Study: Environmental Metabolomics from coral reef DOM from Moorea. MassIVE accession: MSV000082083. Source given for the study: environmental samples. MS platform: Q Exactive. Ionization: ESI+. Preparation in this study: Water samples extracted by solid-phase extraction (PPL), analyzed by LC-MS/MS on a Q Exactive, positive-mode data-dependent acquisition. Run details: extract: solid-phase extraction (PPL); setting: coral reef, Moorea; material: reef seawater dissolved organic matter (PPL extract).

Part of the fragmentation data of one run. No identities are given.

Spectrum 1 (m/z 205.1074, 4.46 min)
strong (>30%): 87.0443; 101.0600; 119.0706
weak (<10%): 105.0549

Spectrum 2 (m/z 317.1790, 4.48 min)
strong (>30%): 317.1837
medium (10-30%): 81.0703; 93.0702; 107.0857; 121.0652
weak (<10%): 95.0494; 95.0858; 105.0704; 109.0650; 119.0858; 121.1015; 131.0860; 135.0806; 137.0963; 145.1016; 149.0966; 151.0760; 161.0967; 163.0754; 165.0914; 173.1325; 179.0708; 186.1359; 189.0911; 193.0858; 221.0814; 221.1153; 246.1582

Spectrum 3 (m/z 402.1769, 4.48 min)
strong (>30%): 243.1021; 261.1130; 275.1283; 289.1080; 303.1231; 307.1181; 321.1342; 331.1179; 335.1131; 339.1445; 349.1290; 367.1394; 385.1509
medium (10-30%): 201.0916; 215.1077; 219.1024; 229.1225; 247.0971; 257.1178; 271.0974; 317.1025; 321.0970; 331.1551; 339.1079; 349.1660; 353.1245; 367.1016; 367.1769

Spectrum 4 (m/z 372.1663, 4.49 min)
strong (>30%): 89.0600; 133.0863; 143.1070; 291.1230; 309.1338; 319.1183; 337.1288; 337.1653; 355.1400; 355.2332
medium (10-30%): 81.0702; 87.0444; 99.0806; 117.0913; 119.0858; 231.1022; 245.1176; 249.1126; 259.0973; 263.1290; 273.1128; 273.1487; 277.1079; 295.1186; 301.1079; 305.1026; 319.1550; 323.1140

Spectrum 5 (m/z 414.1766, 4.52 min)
strong (>30%): 99.0443; 301.1075; 315.1230; 319.1186; 333.1337; 351.1445; 361.1286; 361.1668; 379.1395; 397.1508
medium (10-30%): 227.1074; 245.1184; 255.1018; 271.1331; 273.1128; 287.1283; 291.1233; 301.1432; 305.1029; 305.1389; 315.1598; 337.1289; 343.1202; 343.1509; 347.1136; 365.1237; 379.1024; 379.1779

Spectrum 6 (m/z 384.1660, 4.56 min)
strong (>30%): 285.1125; 303.1226; 321.1336; 331.1174; 331.1549; 349.1287; 349.1659; 367.1401; 384.1669
medium (10-30%): 157.1013; 173.0966; 215.1074; 217.1231; 243.1024; 257.1179; 259.1331; 261.1116; 275.1283; 285.1488; 289.1076; 303.1589; 313.1071; 313.1437; 335.1173; 348.1496; 352.1411; 366.1589; 367.1768

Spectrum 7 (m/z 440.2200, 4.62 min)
strong (>30%): 440.2213
medium (10-30%): 387.1457; 405.1596
weak (<10%): 241.1219; 253.1232; 267.1383; 285.1129; 295.1329; 297.1471; 299.1292; 313.1078; 313.1443; 317.1378; 327.1241; 341.1399; 345.1355; 359.1133; 359.1501; 369.1338; 373.1284; 376.1443; 377.1178; 377.1643; 391.1443; 405.1173; 422.1455; 423.1266; 423.1734

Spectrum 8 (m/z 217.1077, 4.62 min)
strong (>30%): 111.0443; 155.0706; 173.0813; 217.1075
medium (10-30%): 83.0495; 89.0599; 101.0599; 129.0549; 199.0970
weak (<10%): 83.0859; 85.0652; 89.0236; 93.0700; 111.0805; 113.0598; 121.0652; 125.0601; 127.0756; 139.0756; 143.0710; 143.0860; 149.0604; 157.0865; 157.1019; 167.0709; 171.1168; 175.0759; 185.0825

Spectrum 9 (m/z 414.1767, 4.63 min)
strong (>30%): 273.1128; 287.1283; 301.1076; 315.1230; 319.1184; 333.1339; 351.1449; 361.1288; 361.1664; 379.1397; 379.1776; 397.1496
medium (10-30%): 99.0442; 199.1125; 227.1075; 229.1234; 231.1025; 241.1222; 255.1023; 269.1176; 305.1387; 315.1595; 337.1284; 343.1178; 343.1557; 347.1132; 365.1252; 414.1732

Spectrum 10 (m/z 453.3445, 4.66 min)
strong (>30%): 435.3339; 453.3445
medium (10-30%): 100.1123; 209.1653; 210.1493
weak (<10%): 83.0858; 100.0759; 110.0603; 111.0444; 117.1389; 127.0867; 128.0708; 139.0869; 140.0707; 147.1171; 182.1543; 192.1389; 226.1919; 227.1761; 228.1601; 308.2692; 326.2807; 335.2448; 336.2286; 343.3076; 417.3233

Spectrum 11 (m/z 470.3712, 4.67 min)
strong (>30%): 453.3445
medium (10-30%): 100.1123; 209.1653; 210.1494; 435.3339
weak (<10%): 182.1543; 226.1919; 326.2808; 336.2285; 371.1509; 417.1575; 435.1709

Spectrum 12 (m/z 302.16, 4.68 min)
strong (>30%): 113.0235
medium (10-30%): 249.1129; 267.1227; 270.1337; 284.0594; 285.1320
weak (<10%): 81.0702; 85.0286; 98.0238; 99.0805; 109.1013; 137.0963; 161.0965; 179.1071; 183.1020; 189.0912; 203.1073; 207.1020; 221.1179; 224.0381; 234.1131; 235.0971; 239.1279; 252.0333; 252.1231; 253.1077; 257.1381; 284.1486

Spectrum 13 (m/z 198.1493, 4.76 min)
strong (>30%): 170.1544; 198.1493
medium (10-30%): 138.0917; 166.0866
weak (<10%): 85.0651; 88.1123; 110.0606; 115.0756; 124.0762; 152.1436; 180.1389

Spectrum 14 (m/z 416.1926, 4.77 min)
strong (>30%): 77.0060; 94.0324; 275.1282; 285.1125; 289.1079; 303.1232; 317.1391; 321.0971; 321.1345; 331.1185; 335.1127; 335.1501; 345.1339; 349.1292; 353.1237; 363.1068; 363.1450; 367.1420; 381.1173; 381.1562
medium (10-30%): 231.1028; 257.1177; 261.1130; 289.1439; 307.1182; 318.2108; 399.1285; 399.1746

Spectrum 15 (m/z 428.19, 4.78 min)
strong (>30%): 287.1286; 301.1442; 315.1235; 329.1390; 333.1345; 347.1126; 347.1500; 357.1341; 365.1621; 375.1452; 393.1172; 393.1559; 411.1726; 428.1948
medium (10-30%): 227.1079; 229.1235; 245.1178; 255.1038; 269.1181; 273.1131; 301.1078; 319.1182; 343.1185; 351.1462; 361.1301; 365.1239; 375.1063; 379.1410

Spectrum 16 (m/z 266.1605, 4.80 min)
strong (>30%): 111.0444; 115.0757; 143.0707; 155.0708; 161.0815; 173.0815; 187.0971; 217.1078; 248.1282
medium (10-30%): 83.0495; 124.0761; 126.0917; 129.0549; 188.1073; 202.1229; 234.1130; 249.1340
weak (<10%): 93.0703; 97.0651; 99.0921; 141.0551; 145.1015; 199.0972; 206.0811; 206.1167; 220.1333; 234.0775; 248.0923

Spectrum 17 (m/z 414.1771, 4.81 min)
strong (>30%): 273.1126; 287.1284; 301.1076; 315.1232; 319.1187; 333.1341; 351.1453; 361.1288; 361.1666; 365.1250; 379.1396; 379.1781; 397.1493
medium (10-30%): 159.0659; 227.1071; 229.1229; 231.1019; 245.1179; 255.1025; 259.0970; 291.1237; 301.1442; 305.1389; 315.1598; 333.1705; 337.1290; 343.1182; 347.1136

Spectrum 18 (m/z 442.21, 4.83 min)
strong (>30%): 301.1076; 315.1231; 329.1021; 329.1391; 343.1183; 343.1553; 347.1131; 361.1283; 361.1665; 371.1501; 379.1379; 389.1224; 389.1614; 393.1143; 407.1339; 407.1725; 425.1392
medium (10-30%): 243.1019; 255.1026; 273.1129; 283.1337; 287.1283; 297.1123; 301.1438; 319.1189; 333.1342; 347.1501; 375.1046

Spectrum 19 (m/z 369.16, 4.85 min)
strong (>30%): 157.1016; 159.1169; 173.0965; 175.0755; 185.0970; 189.0914; 199.1129; 201.0914; 203.1069; 213.0929; 217.0867; 217.1224; 227.1072; 231.1023; 238.1081; 241.1228; 245.1169; 259.1337; 273.0861; 273.1135; 287.1283; 291.1239; 305.1393; 333.1343; 334.1334; 337.1399; 351.1467; 352.1444

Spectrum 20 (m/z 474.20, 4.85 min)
strong (>30%): 87.0444; 89.0600; 99.0443; 117.0550; 125.0600; 131.0708; 133.0861; 163.0759; 167.0703; 273.1130; 301.1078; 315.1234; 319.1191; 329.1053; 333.1345; 343.1181; 347.1140; 361.1295; 375.1454; 379.1415; 389.1207; 393.1095; 393.1608; 403.1355; 407.1350; 421.1486; 425.1444; 439.1664

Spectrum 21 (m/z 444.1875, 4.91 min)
strong (>30%): 285.1129; 303.1229; 313.1075; 317.1390; 331.1185; 345.1341; 349.1293; 363.1451; 373.1255; 377.1228; 381.1578; 391.1394; 395.1348; 409.1498; 427.1610
medium (10-30%): 89.0600; 117.0549; 215.1075; 243.1026; 257.1178; 289.1080; 299.1282; 313.1439; 317.1025; 331.1549; 359.1130; 367.1395; 391.1783

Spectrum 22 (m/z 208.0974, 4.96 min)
strong (>30%): 105.0702; 148.0761
medium (10-30%): 208.0973
weak (<10%): 84.9600; 130.0655; 143.9975; 190.0867

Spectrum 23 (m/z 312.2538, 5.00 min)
strong (>30%): 186.1494; 276.2327; 294.2432
medium (10-30%): 168.1388; 312.2534
weak (<10%): 109.1016; 138.1281; 142.1231; 277.1075; 294.1350; 295.1181

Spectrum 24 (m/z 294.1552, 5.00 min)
strong (>30%): 87.0444; 105.0550; 155.0708; 173.0815; 191.0920
weak (<10%): 124.0756; 213.0758; 221.0973; 234.1129; 248.1304; 248.1788; 259.1182; 262.1088; 262.1439; 276.1250; 276.1635; 276.2315; 277.1295; 277.1567

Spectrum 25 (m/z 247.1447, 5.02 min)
strong (>30%): 202.1232; 230.1183; 247.1456
medium (10-30%): 174.0920; 174.1282
weak (<10%): 95.0482; 107.0848; 131.0858; 133.1013; 145.1008; 146.0605; 147.0557; 159.0811; 159.1171; 169.0862; 173.0824; 173.0962; 176.1074; 187.0761; 187.1116; 188.1077; 197.0813; 201.1270; 204.1383; 206.0820; 212.1079; 218.1050; 229.1346

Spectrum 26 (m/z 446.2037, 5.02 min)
strong (>30%): 215.1072; 217.0868; 231.1027; 243.1031; 273.1134; 287.1284; 291.1235; 301.1076; 305.1388; 315.1230; 319.1177; 329.1392; 333.0971; 333.1338; 337.1291; 347.1123; 347.1499; 351.1107; 351.1440; 361.1290; 365.1236; 365.1615; 375.1446; 379.1425; 383.1304; 393.1566; 411.1286; 411.1748

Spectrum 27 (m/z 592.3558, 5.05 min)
strong (>30%): 89.0600; 117.0549
medium (10-30%): 133.0863
weak (<10%): 87.0444; 117.0912; 161.0813; 177.1127; 575.3303

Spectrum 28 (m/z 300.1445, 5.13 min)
strong (>30%): 113.0235
medium (10-30%): 107.0857; 170.1179; 268.1183; 282.1340
weak (<10%): 85.0286; 98.0239; 109.1015; 110.0604; 111.0443; 125.0963; 130.0500; 135.0806; 152.1073; 153.0913; 184.1335; 188.1283; 204.1021; 232.0973; 250.1076; 265.1073; 283.1176; 300.1442

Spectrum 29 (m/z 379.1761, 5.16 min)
strong (>30%): 157.1015; 171.1169; 185.0963; 187.1118; 197.0967; 199.1122; 211.1125; 213.1275; 215.1077; 225.1283; 229.1229; 243.1385; 253.1230; 257.1173; 271.1336; 275.1288; 285.1130; 289.1449; 299.1282; 303.1243; 317.1402; 335.1499; 345.1338; 345.1710; 349.1377; 363.1425; 363.1830; 364.1429

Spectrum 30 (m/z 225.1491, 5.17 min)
strong (>30%): 85.0287; 123.1170; 207.1384
medium (10-30%): 99.0442; 107.0857; 109.0650; 121.1014; 123.0807; 149.0965; 151.0757; 167.1070; 183.1384; 207.1858; 225.1488
weak (<10%): 81.0702; 95.0606; 95.0857; 109.1015; 119.0858; 125.0964; 137.0964; 139.1120; 147.1171; 165.0914; 165.1277; 179.1070; 189.1279; 207.1017

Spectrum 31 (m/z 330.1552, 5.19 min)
strong (>30%): 149.0237; 295.1181
medium (10-30%): 89.0600; 165.0917; 189.0916; 193.0862; 207.0658; 207.1022; 217.0868; 221.1171; 235.0971; 249.1126; 253.1075; 263.0919; 267.1234; 277.1081; 277.1439; 281.1026; 295.1541; 298.1291; 313.1288
weak (<10%): 119.0857; 147.0807; 161.0963; 175.0755; 203.1068; 217.1228; 313.1639

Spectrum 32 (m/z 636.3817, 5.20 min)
strong (>30%): 89.0600; 117.0549
medium (10-30%): 133.0862
weak (<10%): 87.0443; 161.0813; 177.1126

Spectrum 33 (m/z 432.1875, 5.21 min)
strong (>30%): 167.0704; 217.0865; 231.1021; 245.1179; 249.1122; 259.0971; 263.0924; 273.1127; 277.1075; 287.0920; 291.1232; 301.1077; 305.1021; 305.1390; 319.1184; 319.1549; 323.1128; 333.1338; 337.1289; 347.1134; 351.1447; 355.1392; 365.1238; 369.1563; 379.1373; 379.1771; 383.1310; 397.1496

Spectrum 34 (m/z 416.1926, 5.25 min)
strong (>30%): 117.0549; 303.1230; 317.1389; 321.1340; 335.1497; 349.1291; 363.1449; 367.1400; 381.1551
medium (10-30%): 201.0921; 215.1073; 243.1021; 257.1173; 261.1127; 271.1335; 275.1280; 285.1125; 289.1078; 289.1435; 307.1180; 321.0971; 331.1182; 335.1123; 339.1452; 345.1335; 353.1602; 381.1164; 399.1691

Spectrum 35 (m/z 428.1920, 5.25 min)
strong (>30%): 85.0287; 99.0443; 117.0549; 143.0705; 175.0970; 287.1280; 315.1233; 329.1387; 333.1340; 347.1497; 361.1289; 365.1605; 375.1447; 393.1553; 411.1685
medium (10-30%): 111.0442; 113.0599; 118.0583; 173.0813; 245.1178; 269.1177; 273.1127; 301.1438; 343.1183; 351.1449; 375.1827; 379.1409; 393.1161

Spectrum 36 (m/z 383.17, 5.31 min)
strong (>30%): 383.1690
medium (10-30%): 133.1014; 259.1331; 287.1286; 301.1441; 319.1552; 347.1492; 365.1600; 366.1602
weak (<10%): 109.0651; 117.0549; 157.1018; 171.1171; 173.0965; 187.1120; 189.0912; 199.1121; 203.1075; 213.1280; 217.1228; 227.1077; 231.1020; 245.1174; 259.0955; 273.1152; 305.1396; 348.1505; 351.1558

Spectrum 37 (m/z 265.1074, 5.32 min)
strong (>30%): 149.0237
medium (10-30%): 207.0657; 265.1070
weak (<10%): 161.0601; 189.0550; 233.0943; 247.1323

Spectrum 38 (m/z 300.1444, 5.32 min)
strong (>30%): 149.0237; 265.1075
medium (10-30%): 207.0657
weak (<10%): 219.1021; 240.1234; 283.1181

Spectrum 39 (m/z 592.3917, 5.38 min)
strong (>30%): 89.0599; 99.0806; 133.0862
medium (10-30%): 81.0702; 87.0443; 143.1070; 177.1125; 187.1332; 575.3648
weak (<10%): 83.0859; 99.0442; 107.0704; 113.0962; 117.0547; 131.0704; 175.0966; 195.1236; 221.1381; 231.1593; 239.1493; 249.1698; 283.1750; 327.2014; 447.3491

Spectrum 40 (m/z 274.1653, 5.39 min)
strong (>30%): 100.0759; 192.1022; 242.1392
medium (10-30%): 111.0443; 115.0756; 164.1074; 210.1129
weak (<10%): 83.0494; 129.0548; 132.1021; 143.0706; 161.0810; 166.1230; 214.1441; 239.1282; 274.1623

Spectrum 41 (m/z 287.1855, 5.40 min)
strong (>30%): 119.0858; 131.0858; 133.1015; 159.1172; 161.0965; 173.1329; 183.1172; 193.1228; 201.1278; 219.1385; 233.1541
medium (10-30%): 79.0546; 81.0702; 91.0544; 93.0701; 95.0857; 105.0701; 107.0857; 117.0702; 121.1014; 123.0807; 135.0807; 145.1015; 157.1017; 163.1121; 175.1121; 191.1435; 251.1646

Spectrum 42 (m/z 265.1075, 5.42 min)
strong (>30%): 149.0237; 207.0657
medium (10-30%): 265.1075
weak (<10%): 161.0604; 189.0552; 205.1218; 247.1330

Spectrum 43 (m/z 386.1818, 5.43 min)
strong (>30%): 273.1129; 291.1233; 305.1389; 319.1183; 323.1499; 333.1337; 337.1292; 351.1447; 369.1552
medium (10-30%): 185.0965; 203.1066; 217.1222; 227.1071; 231.1023; 231.1376; 245.1179; 259.1334; 263.1280; 277.1079; 277.1440; 287.1284; 301.1076; 309.1343; 315.1229; 315.1595; 323.1130; 333.1707; 351.1820

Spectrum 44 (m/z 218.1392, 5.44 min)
strong (>30%): 151.0758
medium (10-30%): 123.0807; 155.1070; 169.0863; 183.1020; 201.1125
weak (<10%): 95.0857; 141.0913; 186.0555; 187.0969

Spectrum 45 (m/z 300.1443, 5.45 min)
strong (>30%): 149.0237; 265.1075
medium (10-30%): 207.0656
weak (<10%): 205.0866; 236.0921; 237.1126; 247.1332; 251.0915; 265.1423; 268.1181; 283.1180; 283.1542

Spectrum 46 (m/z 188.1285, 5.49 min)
strong (>30%): 88.1123; 114.0916; 174.1129; 188.1285
medium (10-30%): 156.1023
weak (<10%): 101.0235; 119.0341; 128.0710; 146.0821; 170.1178

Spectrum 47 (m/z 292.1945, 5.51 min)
strong (>30%): 81.0702; 95.0857; 137.1327; 161.1328; 179.1433; 257.1574; 275.1678
medium (10-30%): 105.0701; 119.0857; 121.1014; 133.1014; 135.1170; 215.1469; 229.1261; 292.1945
weak (<10%): 83.0858; 91.0544; 93.0701; 97.0650; 97.1013; 107.0857; 109.1014; 123.0806; 137.0966; 151.1485; 155.1433; 169.1048; 197.1537

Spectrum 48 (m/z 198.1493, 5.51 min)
strong (>30%): 180.1387; 198.1492
medium (10-30%): 152.1438
weak (<10%): 109.1015; 110.0968; 136.0219; 137.0969; 138.0913; 170.1542; 179.9941; 180.1121

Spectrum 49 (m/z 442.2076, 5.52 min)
strong (>30%): 77.0059; 94.0323; 315.1231; 329.1391; 343.1549; 344.2264; 361.1281; 361.1662; 375.1466; 379.1335; 389.1600; 393.1611; 407.1321; 407.1716; 425.1913
medium (10-30%): 283.1330; 287.1281; 301.1437; 311.1285; 315.1601; 329.1024; 347.1129; 347.1501; 357.1341; 371.1498; 379.1828; 393.1084; 425.1416

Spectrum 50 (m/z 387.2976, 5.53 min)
strong (>30%): 387.2972
medium (10-30%): 154.1594; 196.1690; 238.1918; 300.2172; 352.1466
weak (<10%): 81.0702; 95.0857; 119.0859; 121.0288; 123.0804; 133.1014; 159.0811; 179.1549; 189.0913; 203.1071; 213.0924; 231.1010; 245.1165; 256.0975; 273.1121; 283.2504; 306.1414; 324.1509; 334.1367; 338.1289; 370.1584; 370.2714

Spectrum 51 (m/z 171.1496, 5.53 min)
strong (>30%): 89.0711; 171.1494
medium (10-30%): 83.0858
